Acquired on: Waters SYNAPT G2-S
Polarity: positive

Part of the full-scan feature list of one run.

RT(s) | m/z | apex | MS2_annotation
72 | 721.5033 | 6.4e5 |
72 | 663.4505 | 5.9e5 | Tris(2,4-di-tert-butylphenyl)phosphate, C42H63O4P [M+H]+
72 | 701.4062 | 2.1e5 |
72 | 607.3879 | 5.9e4 |
76 | 285.2205 | 3.4e4 |
76 | 175.1480 | 1.8e4 |
76 | 267.2100 | 1.4e4 |
76 | 227.1794 | 1.0e4 |
76 | 311.2362 | 8.3e3 |
81 | 385.2723 | 1.6e5 |
81 | 119.0858 | 5.5e4 |
81 | 611.3533 | 3.2e4 |
81 | 567.3271 | 2.9e4 |
81 | 133.0861 | 2.2e4 |
81 | 442.3650 | 9.1e3 |
84 | 726.4445 | 2.4e4 |
84 | 783.4906 | 1.8e4 |
84 | 441.1293 | 1.4e4 |
89 | 282.2784 | 4.6e4 |
89 | 309.2199 | 2.0e4 |
89 | 770.4700 | 1.4e4 |
97 | 347.2207 | 1.3e5 | C21H31O4+
97 | 304.2991 | 1.0e5 |
97 | 284.3306 | 8.0e4 |
97 | 343.1937 | 1.1e4 |
102 | 806.5669 | 6.4e6 |
102 | 844.5222 | 1.1e6 |
102 | 842.5043 | 6.2e4 |
106 | 794.5061 | 4.4e4 |
106 | 766.5324 | 2.6e4 |
106 | 794.5642 | 2.4e4 |
106 | 125.0001 | 2.4e4 |
106 | 744.5502 | 8.4e3 |
111 | 496.3389 | 6.7e6 | LPC 16:0, C24H50NO7P [M+H]+
111 | 184.0735 | 5.8e5 |
111 | 478.3280 | 3.7e5 |
111 | 104.1075 | 2.0e5 |
111 | 502.3276 | 8.3e4 |
111 | 526.3275 | 3.7e4 |
111 | 550.3273 | 3.5e4 |
111 | 385.2726 | 3.3e4 |
111 | 541.2591 | 2.8e4 |
111 | 623.5008 | 2.3e4 |
111 | 836.5399 | 1.3e4 |
111 | 812.5385 | 1.0e4 |
111 | 740.5200 | 7.8e3 |
114 | 480.2762 | 4.9e5 |
114 | 123.0557 | 3.4e5 |
114 | 462.2657 | 2.9e5 |
114 | 498.2862 | 8.0e4 |
114 | 337.2517 | 4.0e4 |
114 | 497.3025 | 2.7e4 |
114 | 355.2621 | 2.0e4 |
114 | 409.1819 | 1.9e4 |
114 | 365.1561 | 1.4e4 |
114 | 450.2658 | 1.1e4 |
114 | 515.3125 | 1.1e4 |
114 | 563.3283 | 1.0e4 |
114 | 126.0222 | 9.5e3 |
119 | 496.2709 | 1.6e5 |
119 | 478.2606 | 5.5e4 |
119 | 552.2363 | 3.8e4 |
119 | 460.2500 | 3.5e4 |
119 | 688.3424 | 2.4e4 |
119 | 644.3738 | 2.3e4 |
119 | 335.2360 | 1.6e4 |
119 | 590.1930 | 1.3e4 |
119 | 536.2619 | 1.3e4 |
119 | 574.2181 | 9.6e3 |
123 | 664.3425 | 2.0e4 |
135 | 153.0660 | 2.5e4 |
135 | 136.0396 | 2.3e4 |
135 | 414.2136 | 8.0e3 |
140 | 250.0930 | 1.1e5 |
140 | 136.0619 | 6.6e4 | C5H6N5+
140 | 376.2580 | 1.7e4 |
140 | 267.1445 | 1.3e4 |
153 | 285.0973 | 1.6e4 |
156 | 462.2655 | 2.2e6 |
156 | 554.2523 | 6.1e5 |
156 | 480.2760 | 3.8e5 |
156 | 337.2516 | 2.3e5 |
156 | 538.2781 | 9.8e4 |
156 | 536.2420 | 3.7e4 |
156 | 574.3493 | 3.6e4 |
156 | 209.1321 | 3.1e4 |
156 | 520.2681 | 2.1e4 |
156 | 429.2381 | 2.0e4 |
156 | 227.1424 | 1.7e4 |
156 | 448.3403 | 1.7e4 |
156 | 616.3429 | 1.7e4 |
156 | 632.4017 | 1.5e4 |
156 | 578.2336 | 1.3e4 |
156 | 518.2311 | 1.2e4 |
156 | 167.0924 | 1.1e4 |
156 | 413.2648 | 1.1e4 |
156 | 126.0222 | 1.0e4 |
156 | 612.3050 | 9.2e3 |
156 | 484.2464 | 8.4e3 |
156 | 502.2577 | 7.9e3 |
161 | 319.2412 | 6.7e4 |
161 | 832.5795 | 2.5e4 | PC 40:7, C48H82NO8P [M+H]+
161 | 426.3560 | 1.8e4 |
161 | 595.2097 | 8.1e3 |
165 | 424.3403 | 1.4e4 |
165 | 400.3404 | 1.3e4 |
170 | 844.5210 | 4.5e4 |
174 | 796.5214 | 4.5e4 |
174 | 820.5213 | 3.1e4 |
174 | 818.5057 | 1.0e4 |
174 | 794.5055 | 9.6e3 |
182 | 137.0461 | 1.7e4 |
186 | 498.2861 | 4.0e4 |
195 | 568.3373 | 2.1e5 | LPC 22:6, C30H50NO7P [M+H]+
195 | 526.3269 | 7.9e3 |
199 | 524.3688 | 3.2e5 | LPC 18:0, C26H54NO7P [M+H]+
199 | 544.3373 | 2.4e5 | LPC 20:4, C28H50NO7P [M+H]+
199 | 506.3582 | 9.5e3 |
203 | 520.3376 | 4.9e5 | LPC 18:2, C26H50NO7P [M+H]+
203 | 522.3526 | 2.7e5 |
203 | 184.0733 | 8.1e4 | C5H15NO4P+
203 | 136.0619 | 6.9e4 | C5H6N5+
203 | 510.3535 | 1.3e4 |
203 | 497.3026 | 8.4e3 |
208 | 496.3377 | 1.7e6 | LPC 16:0, C24H50NO7P [M+H]+
208 | 478.3272 | 4.7e4 |
208 | 552.2368 | 1.4e4 |
208 | 502.3271 | 1.3e4 |
208 | 460.2496 | 1.1e4 |
212 | 494.3220 | 4.8e4 |
212 | 496.2708 | 3.0e4 |
220 | 526.2904 | 2.4e4 |
224 | 502.2905 | 3.3e4 |
224 | 482.3218 | 1.8e4 |
229 | 480.3067 | 1.3e4 |
233 | 478.2910 | 8.4e3 |
238 | 268.1033 | 3.0e4 |
238 | 454.2909 | 2.5e4 |
238 | 492.2467 | 2.0e4 |
238 | 313.2727 | 1.3e4 |
238 | 540.2466 | 1.1e4 |
238 | 436.2806 | 1.1e4 |
238 | 476.2731 | 7.9e3 |
241 | 534.2937 | 6.6e5 |
241 | 518.3197 | 2.1e5 | C24H50NNaO7P+
241 | 558.2935 | 1.9e5 |
241 | 562.3242 | 1.8e5 |
241 | 560.3077 | 1.4e5 |
241 | 606.2933 | 1.3e5 |
241 | 582.2932 | 1.2e5 |
241 | 546.3505 | 7.2e4 | C26H54NNaO7P+
241 | 542.3199 | 6.7e4 |
241 | 590.3192 | 3.8e4 |
241 | 566.3196 | 3.4e4 |
241 | 104.1073 | 3.2e4 |
241 | 459.2463 | 2.1e4 |
241 | 532.2778 | 1.7e4 |
241 | 475.2204 | 1.7e4 |
241 | 113.0348 | 1.4e4 |
241 | 483.2462 | 9.7e3 |
241 | 580.2778 | 9.6e3 |
241 | 516.3019 | 7.8e3 |
245 | 592.2084 | 1.9e5 |
245 | 576.2345 | 1.2e5 |
245 | 560.2607 | 1.9e4 |
245 | 563.2189 | 1.0e4 |
250 | 302.1957 | 1.3e4 |
259 | 462.2657 | 1.1e6 |
259 | 209.1322 | 1.5e4 |
259 | 465.2675 | 1.4e4 |
259 | 227.1419 | 8.4e3 |
267 | 137.0461 | 2.7e6 |
267 | 119.0355 | 7.1e4 |
267 | 110.0352 | 6.2e4 |
267 | 652.3344 | 4.0e4 |
275 | 235.0135 | 7.8e3 |
288 | 608.2354 | 1.2e4 |
292 | 332.3302 | 6.6e4 |
292 | 570.2802 | 5.3e4 | C28H45NO9P+
292 | 304.2990 | 3.5e4 |
292 | 552.2704 | 9.8e3 |
292 | 833.2370 | 9.5e3 |
292 | 176.1282 | 9.1e3 |
292 | 385.2723 | 8.5e3 |
297 | 240.1016 | 4.6e5 | C15H14NO2+
297 | 160.0758 | 5.7e4 |
297 | 173.0708 | 9.3e3 |
300 | 166.0723 | 2.9e4 | C6H8N5O+
300 | 526.3112 | 2.3e4 |
300 | 332.2422 | 1.3e4 |
300 | 152.0569 | 1.3e4 |
300 | 508.3010 | 1.1e4 |
300 | 834.2357 | 8.3e3 |
304 | 546.2804 | 3.8e4 |
304 | 260.1851 | 2.2e4 |
304 | 431.2752 | 1.6e4 |
304 | 391.2828 | 1.0e4 |
304 | 528.2697 | 8.7e3 |
304 | 374.2743 | 8.6e3 |
309 | 377.1444 | 2.1e5 | C17H21N4O6+
309 | 415.0998 | 5.7e4 |
309 | 126.0665 | 4.9e4 |
309 | 399.1259 | 1.5e4 |
309 | 353.2462 | 1.2e4 |
309 | 226.1799 | 9.5e3 |
309 | 209.1534 | 7.8e3 |
313 | 246.1808 | 2.6e4 |
313 | 832.2361 | 1.2e4 |
317 | 447.2489 | 2.0e4 |
317 | 240.2317 | 1.5e4 |
321 | 603.2902 | 2.4e5 |
321 | 341.3040 | 2.2e5 |
321 | 583.3217 | 1.5e5 |
321 | 565.3111 | 1.1e5 |
321 | 659.2560 | 6.7e4 |
321 | 361.2724 | 6.6e4 | C23H37O3+
321 | 639.2872 | 6.5e4 |
321 | 621.3001 | 3.8e4 |
321 | 623.3124 | 3.6e4 |
321 | 643.2823 | 3.2e4 |
321 | 585.2795 | 2.4e4 |
321 | 269.2257 | 2.1e4 |
321 | 534.2929 | 2.1e4 |
321 | 664.3422 | 9.9e3 |
321 | 287.2358 | 9.5e3 |
321 | 697.2109 | 8.7e3 |
321 | 677.2422 | 8.3e3 |
321 | 363.2861 | 8.3e3 |
326 | 339.2882 | 3.4e4 |
326 | 654.1298 | 2.9e4 |
326 | 316.2108 | 2.0e4 |
326 | 758.2180 | 1.5e4 |
330 | 581.3061 | 2.3e4 |
330 | 563.2951 | 1.8e4 |
330 | 637.2710 | 1.2e4 |
330 | 616.3426 | 1.0e4 |
330 | 208.1693 | 8.8e3 |
333 | 333.3337 | 1.5e4 |
333 | 360.3612 | 9.6e3 |
333 | 633.3531 | 7.9e3 |
342 | 313.2729 | 7.9e4 |
342 | 555.2904 | 3.9e4 |
342 | 537.2799 | 3.9e4 |
342 | 611.2556 | 2.3e4 |
342 | 595.2829 | 1.3e4 |
342 | 305.3023 | 8.4e3 |
347 | 207.1126 | 8.4e4 |
347 | 160.1333 | 3.9e4 |
347 | 313.0845 | 2.6e4 |
347 | 208.0423 | 2.4e4 |
347 | 101.0601 | 1.6e4 |
347 | 120.0812 | 1.4e4 |
350 | 355.2621 | 2.1e5 |
350 | 246.1697 | 1.2e5 |
350 | 373.2725 | 3.7e4 |
350 | 304.2110 | 1.8e4 |
350 | 351.0400 | 1.7e4 |
350 | 335.0665 | 1.2e4 |
350 | 187.0964 | 1.1e4 |
359 | 583.2524 | 8.7e3 |
362 | 246.1231 | 1.3e4 |
362 | 302.1953 | 1.0e4 |
362 | 460.2496 | 8.1e3 |
362 | 478.2599 | 8.1e3 |
367 | 173.1285 | 6.1e4 |
367 | 290.1591 | 5.1e4 |
367 | 570.2801 | 4.8e4 |
367 | 608.2354 | 1.2e4 |
367 | 152.0568 | 1.1e4 |
367 | 552.2698 | 9.2e3 |
371 | 546.2803 | 5.5e4 |
371 | 526.3114 | 3.2e4 |
371 | 508.3011 | 1.3e4 |
371 | 528.2701 | 1.2e4 |
371 | 584.2366 | 9.4e3 |
376 | 603.2902 | 1.4e5 |
376 | 341.3040 | 1.0e5 |
376 | 583.3217 | 8.7e4 |
376 | 119.0355 | 7.5e4 |
376 | 565.3108 | 6.3e4 |
376 | 659.2557 | 3.3e4 |
376 | 361.2727 | 3.2e4 |
376 | 621.3003 | 2.5e4 |
376 | 639.2873 | 2.5e4 |
376 | 643.2828 | 2.3e4 |
376 | 623.3129 | 2.3e4 |
376 | 585.2803 | 1.4e4 |
376 | 661.2675 | 1.1e4 |
376 | 269.2256 | 1.1e4 |
379 | 137.0461 | 3.1e6 |
379 | 307.0433 | 1.7e6 |
379 | 291.0693 | 3.9e5 | C10H12N4NaO5+
379 | 559.1485 | 2.0e5 | C20H24N8NaO10+
379 | 159.0278 | 1.2e5 |
379 | 175.0015 | 8.3e4 |
379 | 110.0352 | 6.4e4 |
379 | 246.1804 | 1.6e4 |
379 | 339.2881 | 1.1e4 |
379 | 269.0872 | 1.1e4 |
379 | 581.3054 | 1.0e4 |
379 | 120.0193 | 8.8e3 |
379 | 843.1910 | 7.8e3 |
384 | 313.2727 | 1.9e4 |
384 | 305.1599 | 1.8e4 |
384 | 555.2914 | 1.5e4 |
384 | 329.0248 | 1.1e4 |
384 | 537.2801 | 1.1e4 |
388 | 344.9987 | 9.7e3 |
388 | 173.0808 | 9.4e3 |
391 | 232.1539 | 9.5e4 |
396 | 120.0812 | 4.4e5 | C8H10N+
396 | 103.0547 | 5.5e4 |
396 | 382.1778 | 3.3e4 |
396 | 150.0776 | 3.2e4 |
396 | 282.1190 | 2.2e4 |
396 | 338.1887 | 2.0e4 |
396 | 166.0863 | 1.4e4 |
400 | 462.2655 | 3.1e5 |
400 | 480.2756 | 5.4e4 |
400 | 337.2517 | 2.9e4 |
400 | 536.2411 | 2.8e4 |
400 | 554.2522 | 1.8e4 |
400 | 191.0846 | 1.7e4 |
400 | 520.2679 | 1.6e4 |
400 | 558.2231 | 1.5e4 |
400 | 574.1978 | 1.5e4 |
400 | 694.1451 | 8.5e3 |
400 | 319.2408 | 8.1e3 |
405 | 188.0706 | 3.9e5 |
405 | 146.0602 | 2.4e5 |
405 | 118.0655 | 8.0e4 |
405 | 144.0809 | 7.2e4 |
405 | 420.1339 | 3.5e4 |
405 | 170.0599 | 3.1e4 |
405 | 159.0917 | 2.3e4 |
405 | 143.0731 | 1.3e4 |
405 | 142.0653 | 1.3e4 |
405 | 132.0809 | 1.3e4 |
409 | 158.1179 | 1.9e6 | C8H16NO2+
409 | 196.0733 | 1.1e5 |
409 | 337.2090 | 7.3e4 |
409 | 180.0996 | 4.6e4 |
409 | 761.2977 | 1.4e4 |
409 | 353.1827 | 1.1e4 |
409 | 475.1691 | 1.1e4 |
417 | 166.0724 | 5.0e4 |
417 | 188.0544 | 3.2e4 |
417 | 332.2057 | 8.9e3 |
421 | 244.0790 | 1.9e5 |
421 | 159.1133 | 3.1e4 |
421 | 246.1808 | 2.8e4 |
421 | 138.0551 | 2.4e4 |
421 | 260.0526 | 2.3e4 |
421 | 534.2928 | 1.4e4 |
421 | 226.0684 | 1.3e4 |
421 | 357.2482 | 1.0e4 |
421 | 496.3377 | 9.9e3 |
421 | 322.0813 | 8.5e3 |
426 | 153.0410 | 1.2e5 |
426 | 228.9522 | 3.7e4 |
426 | 136.0144 | 3.5e4 |
426 | 276.1799 | 2.9e4 |
426 | 110.0352 | 1.7e4 |
426 | 301.2154 | 1.3e4 |
426 | 200.1279 | 1.0e4 |
429 | 144.1023 | 1.3e6 |
429 | 182.0580 | 3.9e5 |
429 | 166.0840 | 2.0e5 |
434 | 283.1623 | 2.8e4 |
438 | 118.0866 | 1.2e6 |
438 | 156.0424 | 3.6e5 |
438 | 140.0685 | 2.4e5 |
438 | 257.1468 | 2.1e5 |
438 | 135.0304 | 3.4e4 |
438 | 322.0541 | 3.3e4 |
438 | 112.0526 | 2.9e4 |
438 | 218.1386 | 2.1e4 |
438 | 216.0542 | 1.7e4 |
438 | 306.0800 | 1.7e4 |
438 | 153.0596 | 1.5e4 |
438 | 273.1204 | 1.3e4 | C10H22KN2O4+
438 | 132.1021 | 1.2e4 |
450 | 167.0487 | 1.5e5 |
450 | 240.1089 | 1.2e4 |
450 | 357.2485 | 8.2e3 |
458 | 104.1075 | 2.2e5 |
466 | 200.1213 | 2.7e4 |
466 | 141.0483 | 2.0e4 |
466 | 229.1542 | 1.7e4 |
471 | 126.0223 | 1.7e5 |
471 | 773.0733 | 1.6e5 |
471 | 108.0118 | 2.7e4 |
471 | 251.0359 | 2.0e4 |
471 | 789.0443 | 1.9e4 |
471 | 539.0190 | 1.5e4 |
471 | 163.9775 | 1.5e4 |
471 | 398.0297 | 1.3e4 |
471 | 501.0637 | 1.2e4 |
471 | 376.0498 | 1.2e4 |
471 | 523.0443 | 8.0e3 |
